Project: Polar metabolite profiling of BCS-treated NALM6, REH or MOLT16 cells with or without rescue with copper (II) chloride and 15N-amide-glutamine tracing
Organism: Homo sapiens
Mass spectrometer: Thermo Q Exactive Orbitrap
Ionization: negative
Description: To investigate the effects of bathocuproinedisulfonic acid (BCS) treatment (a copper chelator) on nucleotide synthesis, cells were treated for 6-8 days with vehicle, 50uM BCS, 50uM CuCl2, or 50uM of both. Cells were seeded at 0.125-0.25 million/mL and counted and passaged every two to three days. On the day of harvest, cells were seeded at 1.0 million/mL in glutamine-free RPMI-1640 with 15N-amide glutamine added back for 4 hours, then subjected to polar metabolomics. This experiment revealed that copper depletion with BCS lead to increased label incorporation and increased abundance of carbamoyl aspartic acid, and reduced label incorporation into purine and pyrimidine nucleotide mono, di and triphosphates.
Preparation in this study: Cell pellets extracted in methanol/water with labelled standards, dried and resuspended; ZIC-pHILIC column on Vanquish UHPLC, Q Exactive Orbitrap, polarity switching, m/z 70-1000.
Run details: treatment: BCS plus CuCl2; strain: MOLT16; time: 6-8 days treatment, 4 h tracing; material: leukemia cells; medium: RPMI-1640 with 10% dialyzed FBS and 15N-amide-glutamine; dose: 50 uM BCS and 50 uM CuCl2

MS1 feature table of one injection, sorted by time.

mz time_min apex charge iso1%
402.996 11.18 2.3e5 - -
111.022 11.18 1.6e5 - -
507.996 11.20 3.3e5 - -
78.959 11.20 4.9e5 - -
303.036 11.20 4.8e5 - -
104.036 11.20 2.5e5 - -
331.495 11.20 2.0e5 - -
336.058 11.20 1.9e5 - -
81.046 11.20 1.6e5 - -
393.906 11.20 1.6e5 - -
350.042 11.22 5.6e5 - -
423.260 11.22 2.8e5 - -
458.903 11.22 2.6e5 - -
380.065 11.23 4.3e5 1 27
135.043 11.23 3.6e5 - -
346.057 11.23 1.9e5 - -
394.993 11.23 1.9e5 - -
201.983 11.23 1.6e5 - -
364.072 11.25 2.1e5 - -
99.009 11.25 8.3e5 - -
112.990 11.25 4.7e5 - -
121.031 11.25 4.6e5 - -
396.971 11.25 3.9e5 - -
176.021 11.25 2.9e5 - -
122.026 11.25 2.4e5 - -
422.787 11.25 2.3e5 - -
185.988 11.25 1.8e5 - -
266.052 11.25 1.7e5 - -
427.028 11.25 1.6e5 - -
423.252 11.27 2.6e5 - -
134.990 11.28 7.1e5 - -
165.021 11.28 3.0e5 - -
309.047 11.28 2.3e5 - -
334.042 11.28 2.0e5 - -
422.800 11.28 1.9e5 - -
362.042 11.28 1.8e5 - -
394.939 11.28 1.7e5 - -
234.063 11.28 1.5e5 - -
362.085 11.29 2.2e5 - -
87.009 11.30 1.3e6 - -
135.074 11.30 9.1e5 - -
363.038 11.30 5.6e5 - -
397.964 11.30 4.2e5 - -
368.009 11.30 1.6e5 - -
164.030 11.32 4.1e5 - -
199.172 11.32 1.8e5 - -
228.997 11.35 1.2e6 - -
335.074 11.35 5.4e5 - -
459.002 11.35 5.4e5 - -
177.005 11.35 1.9e5 - -
394.987 11.35 1.6e5 - -
89.006 11.35 1.5e5 - -
99.009 11.37 9.2e5 - -
83.014 11.37 4.2e5 - -
136.042 11.37 2.9e5 - -
83.025 11.37 2.1e5 - -
122.027 11.37 1.5e5 - -
317.016 11.40 3.1e5 - -
357.971 11.40 2.7e5 1 16
98.967 11.40 2.0e5 - -
438.996 11.40 1.9e5 - -
422.791 11.40 1.7e5 - -
201.053 11.42 9.8e5 - -
396.971 11.42 4.2e5 - -
143.000 11.42 3.3e5 - -
667.025 11.42 2.8e5 - -
372.004 11.42 2.6e5 - -
245.042 11.42 1.6e5 - -
736.984 11.42 1.5e5 - -
87.009 11.45 1.2e6 - -
200.999 11.45 4.3e5 - -
362.994 11.45 1.6e5 - -
580.027 11.45 1.6e5 - -
197.997 11.45 1.6e5 - -
146.047 11.45 1.5e5 - -
445.005 11.45 1.5e5 - -
261.949 11.47 1.3e6 - -
341.073 11.47 7.9e5 1 12
279.053 11.47 7.0e5 - -
303.084 11.47 6.9e5 1 21
88.004 11.47 5.3e5 - -
285.073 11.47 3.1e5 - -
451.074 11.47 1.9e5 - -
135.027 11.50 8.3e5 - -
99.009 11.50 7.1e5 - -
134.048 11.50 5.2e5 - -
421.056 11.50 1.8e5 - -
115.078 11.50 1.8e5 - -
421.043 11.52 1.2e6 - -
206.032 11.52 1.2e6 - -
72.993 11.52 4.2e5 - -
232.028 11.52 2.9e5 - -
143.109 11.52 2.7e5 - -
213.021 11.52 1.9e5 - -
135.075 11.52 1.9e5 - -
154.977 11.52 1.8e5 - -
184.987 11.55 4.6e5 - -
144.032 11.55 2.8e5 - -
162.042 11.55 1.6e5 - -
334.011 11.57 1.4e6 - -
